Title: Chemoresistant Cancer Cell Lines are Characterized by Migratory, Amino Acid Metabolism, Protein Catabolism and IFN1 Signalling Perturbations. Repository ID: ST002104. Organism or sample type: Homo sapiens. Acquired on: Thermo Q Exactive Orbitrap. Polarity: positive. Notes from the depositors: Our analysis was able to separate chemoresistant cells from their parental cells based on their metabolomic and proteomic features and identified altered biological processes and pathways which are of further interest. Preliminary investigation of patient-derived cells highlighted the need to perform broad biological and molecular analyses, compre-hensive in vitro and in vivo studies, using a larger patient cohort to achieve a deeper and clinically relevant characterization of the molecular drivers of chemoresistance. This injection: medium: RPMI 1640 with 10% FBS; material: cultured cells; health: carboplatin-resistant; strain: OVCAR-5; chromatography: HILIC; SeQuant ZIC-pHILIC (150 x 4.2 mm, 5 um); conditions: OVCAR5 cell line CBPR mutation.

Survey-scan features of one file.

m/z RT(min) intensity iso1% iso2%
633.8503 15.93 2.4e6 - -
465.8866 15.93 1.4e6 - -
948.7762 15.93 1.2e6 - -
1012.7395 15.93 1.2e6 - -
1125.7488 15.93 1.1e6 - -
130.9578 15.95 2.9e6 - -
128.9614 15.95 2.7e6 - -
957.7848 15.95 2.2e6 - -
381.9039 15.95 1.9e6 - -
571.8510 15.95 1.1e6 - -
88.9791 15.95 1.0e6 - -
314.9029 15.95 9.6e5 - -
158.1653 15.95 6.7e5 - -
663.8475 15.96 3.5e6 - -
1178.7333 15.96 1.9e6 - -
1063.7498 15.96 1.7e6 - -
128.9924 15.96 1.3e6 - -
147.9981 15.96 1.2e6 - -
612.8325 15.96 8.6e5 - -
938.2752 15.96 7.3e5 - -
695.8504 15.98 2.4e6 - -
1031.7789 15.98 1.4e6 - -
190.9540 15.98 1.3e6 - -
706.3391 15.98 1.3e6 - -
1167.7407 15.98 9.3e5 - -
832.3132 15.98 9.3e5 97 -
1022.2588 15.98 6.8e5 - -
374.2365 15.98 6.6e5 - -
144.9340 15.98 5.3e5 - -
685.8288 15.99 2.2e6 - -
634.8520 15.99 1.5e6 - -
1053.2606 15.99 1.4e6 - -
863.8136 15.99 1.4e6 - -
748.3306 15.99 1.3e6 - -
1096.7202 15.99 9.3e5 - -
665.8196 15.99 7.4e5 - -
404.8871 15.99 6.3e5 - -
610.9166 15.99 5.4e5 - -
1010.7677 16.01 3.0e6 - -
128.9667 16.01 2.3e6 - -
144.9978 16.01 1.4e6 - -
1209.7319 16.01 9.3e5 - -
1054.7563 16.01 6.7e5 - -
396.2184 16.01 5.8e5 - -
145.0051 16.03 1.7e6 - -
444.9061 16.03 5.7e5 - -
528.8546 16.03 5.5e5 - -
128.9636 16.04 2.7e6 - -
979.7669 16.04 2.2e6 - -
579.8660 16.04 1.2e6 - -
896.2862 16.04 7.6e5 - -
1137.2410 16.04 6.7e5 - -
464.9170 16.04 6.5e5 - -
275.9397 16.04 5.6e5 - -
168.9314 16.06 5.8e5 - -
128.9439 16.07 2.0e6 - -
1147.7348 16.07 1.5e6 - -
559.8564 16.07 9.0e5 - -
298.9225 16.07 8.4e5 - -
128.9127 16.07 8.1e5 - -
1199.7465 16.07 6.2e5 - -
186.9567 16.07 6.0e5 - -
621.8562 16.09 2.5e6 - -
706.8409 16.09 8.5e5 - -
274.8973 16.09 7.5e5 - -
446.8156 16.09 6.2e5 - -
351.2728 16.09 5.8e5 - -
128.9366 16.10 2.3e6 - -
415.2236 16.10 9.4e5 - -
948.7859 16.10 9.1e5 - -
675.3404 16.10 8.8e5 74 -
88.9789 16.13 6.8e5 - -
209.9150 16.13 5.4e5 - -
902.7823 16.15 1.0e6 - -
812.3043 16.15 7.1e5 - -
955.7624 16.15 5.4e5 - -
882.7689 16.16 5.5e5 - -
690.8051 16.18 3.2e6 - -
438.8592 16.18 2.7e6 - -
128.9351 16.18 2.5e6 - -
144.9622 16.18 1.9e6 - -
145.0011 16.18 1.4e6 - -
818.8006 16.18 1.2e6 - -
807.8078 16.18 8.9e5 - -
765.8172 16.18 8.8e5 - -
1256.6972 16.18 8.5e5 - -
1070.7463 16.18 7.1e5 - -
475.8276 16.18 5.4e5 - -
520.8670 16.18 5.4e5 - -
562.8595 16.19 3.5e6 - -
204.9226 16.19 3.3e6 - -
394.8947 16.19 1.8e6 - -
942.7506 16.19 1.5e6 - -
860.7865 16.19 1.4e6 - -
734.8186 16.19 1.3e6 - -
712.7876 16.19 1.1e6 - -
829.7905 16.19 9.9e5 - -
650.7866 16.19 8.9e5 - -
913.7721 16.19 8.1e5 - -
1147.7275 16.19 7.7e5 - -
871.7810 16.19 7.6e5 - -
661.8274 16.19 6.5e5 - -
536.8368 16.19 5.7e5 - -
183.9749 16.19 5.6e5 - -
836.7876 16.21 3.5e6 12 -
332.8688 16.21 3.1e6 - -
354.8762 16.21 2.7e6 - -
774.7868 16.21 2.1e6 - -
858.7695 16.21 2.0e6 - -
478.8778 16.21 1.9e6 - -
920.7697 16.21 1.6e6 - -
145.0052 16.21 1.3e6 - -
563.8925 16.21 1.2e6 - -
306.8709 16.21 1.0e6 - -
650.8353 16.21 9.1e5 - -
986.7638 16.21 8.9e5 - -
620.8182 16.21 7.1e5 - -
1112.7318 16.21 6.8e5 - -
646.8416 16.21 6.8e5 - -
1028.7517 16.21 6.7e5 - -
416.8768 16.22 3.5e6 - -
248.9123 16.22 2.5e6 - -
606.8238 16.22 2.2e6 - -
1004.7528 16.22 1.7e6 - -
544.8248 16.22 1.6e6 - -
1088.7339 16.22 1.6e6 - -
1172.7151 16.22 1.4e6 - -
310.8868 16.22 1.4e6 - -
376.8585 16.22 1.4e6 - -
1110.7139 16.22 9.7e5 - -
1194.6976 16.22 8.2e5 - -
642.7996 16.22 7.6e5 - -
1039.7434 16.22 6.2e5 - -
332.8942 16.24 3.0e6 - -
522.8417 16.24 2.7e6 - -
310.9127 16.24 2.4e6 - -
460.8410 16.24 2.0e6 - -
482.8231 16.24 1.5e6 - -
703.4985 16.24 1.0e6 - -
703.8166 16.24 9.4e5 - -
745.8086 16.24 8.7e5 - -
787.7989 16.24 8.3e5 - -
796.7694 16.24 7.8e5 - -
681.8344 16.24 6.8e5 - -
704.8011 16.24 6.3e5 - -
894.7473 16.24 5.8e5 - -
398.8404 16.25 1.5e6 - -
692.8252 16.25 1.3e6 - -
1026.7340 16.25 1.2e6 - -
944.7697 16.25 1.1e6 - -
416.8510 16.25 9.8e5 - -
284.8891 16.25 9.6e5 - -
628.8052 16.25 8.6e5 - -
453.8448 16.25 5.4e5 - -
431.9348 16.27 8.3e5 - -
387.2487 16.27 6.9e5 - -
588.7875 16.27 6.2e5 - -
548.9088 16.27 6.1e5 - -
372.0106 16.28 1.7e6 - -
262.9069 16.28 9.7e5 - -
217.9983 16.28 5.4e5 - -
565.8900 16.30 7.5e5 - -
164.0740 16.31 1.0e6 - -
145.0294 16.31 9.7e5 - -
433.9329 16.31 6.9e5 - -
1115.7584 16.31 5.7e5 - -
776.8063 16.33 1.1e6 - -
352.7545 16.34 6.3e5 - -
145.0013 16.36 2.1e6 - -
128.9707 16.36 1.9e6 - -
144.9602 16.36 1.5e6 - -
147.0009 16.36 8.7e5 - -
331.2545 16.36 5.9e5 - -
170.0873 16.37 9.7e5 - -
363.2445 16.39 7.8e5 - -
561.8936 16.42 1.0e6 - -
396.2187 16.43 6.8e5 - -
464.8350 16.46 7.5e5 - -
370.0128 16.48 3.1e6 - -
324.8257 16.48 5.7e5 - -
144.9361 16.49 1.0e6 - -
128.9404 16.49 9.8e5 - -
146.9642 16.49 6.2e5 - -
144.9978 16.55 1.4e6 - -
146.9606 16.55 7.4e5 - -
110.0714 16.57 1.5e6 - -
240.9670 16.58 2.0e6 - -
306.9391 16.58 1.4e6 - -
464.3348 16.60 1.2e6 - -
611.0256 16.60 1.1e6 - -
146.9707 16.60 7.9e5 - -
146.9963 16.60 7.1e5 - -
209.9148 16.60 6.6e5 - -
356.2793 16.60 5.8e5 - -
536.9039 16.60 5.5e5 - -
200.9748 16.61 2.4e6 - -
232.1405 16.61 1.0e6 - -
178.9927 16.63 2.8e6 - -
145.0026 16.64 1.5e6 - -
584.0885 16.64 1.2e6 - -
212.8972 16.64 1.1e6 - -
203.0528 16.66 9.5e5 - -
589.0443 16.67 1.5e6 - -
633.0070 16.67 8.0e5 - -
147.9775 16.75 1.4e6 - -
144.9628 16.80 1.8e6 - -
217.9986 16.80 7.0e5 - -
131.9617 16.80 6.8e5 - -
145.9793 16.81 2.8e6 - -
281.8202 16.81 1.1e6 - -
144.9727 16.83 2.1e6 - -
146.9962 16.83 7.3e5 - -
195.1225 16.83 5.8e5 - -
112.0870 16.84 1.7e6 - -
328.8417 16.84 1.6e6 - -
283.8178 16.84 1.5e6 - -
323.8506 16.84 1.2e6 - -
415.7766 16.86 2.8e6 - -
218.1249 16.86 2.2e6 - -
95.0605 16.86 7.3e5 - -
244.8785 16.86 6.2e5 - -
145.0048 16.89 1.2e6 - -
427.0950 16.92 9.1e5 - -
146.9995 16.93 9.2e5 - -
277.1030 16.98 1.3e6 - -
146.9706 16.98 8.2e5 - -
411.7799 17.02 2.5e6 - -
146.1653 17.02 1.7e6 - -
227.6771 17.02 1.0e6 - -
502.7111 17.02 8.2e5 - -
504.7091 17.02 7.0e5 - -
343.1454 17.02 5.8e5 - -
229.1814 17.04 6.6e5 - -
150.1125 17.04 5.6e5 - -
171.1491 17.06 7.0e5 - -
276.7278 17.07 1.8e6 - -
165.0880 17.07 8.8e5 - -
146.9600 17.09 8.0e5 - -
349.2646 17.15 1.2e6 - -
105.1105 17.15 8.9e5 - -
442.1464 17.15 7.3e5 - -
243.1436 17.16 2.4e6 - -
305.0980 17.16 1.5e6 - -
147.0005 17.16 7.2e5 - -
148.0606 17.16 6.3e5 - -
383.2173 17.16 5.5e5 - -
106.0865 17.18 1.9e6 - -
484.2770 17.18 7.0e5 - -
144.9338 17.18 6.0e5 - -
132.0655 17.18 5.6e5 - -
206.0554 17.19 1.4e6 - -
245.0825 17.19 7.2e5 - -
696.5373 17.21 1.7e6 47 -
288.2533 17.21 9.7e5 - -
258.1101 17.22 6.6e5 - -
211.9131 17.22 6.3e5 - -
414.1408 17.22 5.7e5 - -
398.1681 17.22 5.5e5 - -
635.1408 17.24 1.9e6 - -
178.0588 17.25 1.2e6 - -
185.0769 17.25 9.8e5 - -
198.0973 17.27 2.8e6 - -
677.0697 17.27 1.5e6 - -
145.0050 17.27 1.5e6 - -
676.0725 17.27 1.1e6 - -
146.9647 17.28 5.5e5 - -
657.1231 17.30 8.2e5 - -
697.0542 17.30 7.5e5 - -
144.9391 17.30 6.4e5 - -
146.9601 17.30 6.3e5 - -
212.1162 17.30 5.4e5 - -
675.0726 17.31 2.1e6 - -
679.0662 17.31 8.5e5 - -
674.0719 17.31 7.5e5 - -
678.0717 17.31 6.3e5 - -
636.1433 17.31 5.8e5 - -
323.0115 17.33 8.6e5 - -
147.0764 17.33 7.5e5 - -
308.5848 17.33 6.0e5 - -
193.0949 17.33 5.8e5 - -
295.1501 17.33 5.8e5 - -
170.0925 17.34 1.9e6 - -
177.0508 17.36 1.2e6 - -
315.1523 17.36 1.2e6 - -
104.0707 17.36 9.6e5 - -
413.2887 17.36 6.1e5 - -
134.0448 17.36 6.1e5 - -
130.0498 17.36 5.9e5 - -
327.8466 17.38 7.9e5 - -
257.1513 17.39 8.2e5 - -
160.1809 17.39 7.5e5 - -
194.1175 17.41 1.6e6 - -
405.1906 17.41 1.5e6 - -
145.0264 17.41 9.2e5 - -
265.1117 17.45 1.4e6 - -
106.0864 17.47 2.7e6 - -
308.0913 17.47 2.5e6 - -
196.8844 17.47 1.1e6 - -
262.9069 17.50 6.4e5 - -
186.9122 17.51 9.4e5 - -
146.9925 17.53 1.1e6 - -
387.2488 17.53 9.1e5 - -
116.0708 17.53 7.9e5 - -
349.7664 17.53 5.9e5 - -
146.9898 17.60 1.3e6 - -
106.0864 17.62 3.1e6 - -
374.2365 17.62 2.2e6 17 -
417.7750 17.62 1.0e6 - -
398.1682 17.62 5.5e5 - -
210.8989 17.63 1.3e6 - -
123.9549 17.63 6.7e5 - -
192.1385 17.63 6.6e5 - -
285.8170 17.63 6.5e5 - -
189.1792 17.65 1.2e6 - -
276.1957 17.65 1.1e6 - -
340.2169 17.65 6.9e5 - -
331.7555 17.65 5.7e5 - -
216.0842 17.67 7.2e5 - -
508.0036 17.71 1.1e6 - -
175.1191 17.73 9.3e5 - -
123.9645 17.74 2.5e6 - -
331.2541 17.74 1.3e6 - -
244.8783 17.74 8.2e5 - -
242.8801 17.74 8.1e5 - -
144.9589 17.76 9.7e5 - -
152.5846 17.76 6.3e5 - -
681.5164 17.79 1.2e6 - -
391.2837 17.79 7.4e5 - -
300.2039 17.79 6.2e5 - -
144.9667 17.80 1.6e6 - -
177.0952 17.80 5.4e5 - -
145.0017 17.82 2.2e6 - -
144.9276 17.82 1.7e6 - -
162.9846 17.82 1.3e6 - -
146.9998 17.82 9.8e5 - -
195.1060 17.83 1.8e6 - -
232.0583 17.83 1.2e6 - -
145.0287 17.83 1.0e6 - -
164.9815 17.85 8.1e5 - -
180.9041 17.85 6.5e5 - -
471.3749 17.91 2.6e6 - -
209.1650 17.91 5.6e5 - -
397.1649 17.93 2.2e6 - -
144.9917 17.94 3.0e6 - -
121.9581 17.96 9.7e5 - -
744.7722 17.96 7.7e5 - -
272.2333 17.97 6.2e5 - -
144.9332 17.97 5.7e5 - -
144.9977 17.99 1.9e6 - -
146.9962 17.99 7.9e5 - -
147.0035 18.02 7.2e5 - -
145.0019 18.08 2.1e6 - -
146.9682 18.08 1.1e6 - -
147.0002 18.08 1.0e6 - -
277.2294 18.14 8.5e5 - -
132.1214 18.17 1.3e6 - -
341.7638 18.18 1.8e6 21 -
144.9373 18.22 9.8e5 - -
146.9706 18.22 8.6e5 - -
146.9644 18.29 7.6e5 - -
153.8596 18.29 5.4e5 - -
162.8996 18.31 8.1e5 - -
744.7691 18.31 6.4e5 - -
144.9619 18.32 1.9e6 - -
114.0915 18.35 2.7e6 - -
96.9279 18.35 1.8e6 - -
144.9577 18.35 6.0e5 - -
146.9596 18.38 1.0e6 - -
455.3495 18.40 2.0e6 - -
144.9349 18.40 7.5e5 - -
96.9278 18.44 2.6e6 - -
145.0048 18.44 1.5e6 - -
147.0035 18.44 7.0e5 - -
261.0232 18.46 9.1e5 - -
112.0870 18.47 1.5e6 - -
144.9603 18.50 1.7e6 - -
378.2148 18.50 5.4e5 - -
174.8960 18.52 7.4e5 - -
176.8682 18.54 5.5e5 - -
259.0250 18.57 2.0e6 - -
145.0050 18.57 1.7e6 - -
123.0553 18.58 1.1e6 - -
212.8520 18.58 6.8e5 - -
216.8678 18.60 1.1e6 - -
145.0016 18.61 2.0e6 - -
147.0010 18.61 8.8e5 - -
146.9645 18.61 6.9e5 - -
144.9622 18.64 1.7e6 - -
147.0038 18.64 6.9e5 - -
176.8692 18.67 8.7e5 - -
298.8134 18.70 1.0e6 - -
719.4690 18.70 8.4e5 - -
250.8076 18.70 5.3e5 - -
617.9472 18.72 5.7e5 - -
268.9458 18.76 2.0e6 - -
210.0608 18.76 8.8e5 - -
145.0039 18.78 1.6e6 - -
306.9019 18.78 1.3e6 - -
350.7540 18.78 9.7e5 - -
563.8918 18.78 6.2e5 - -
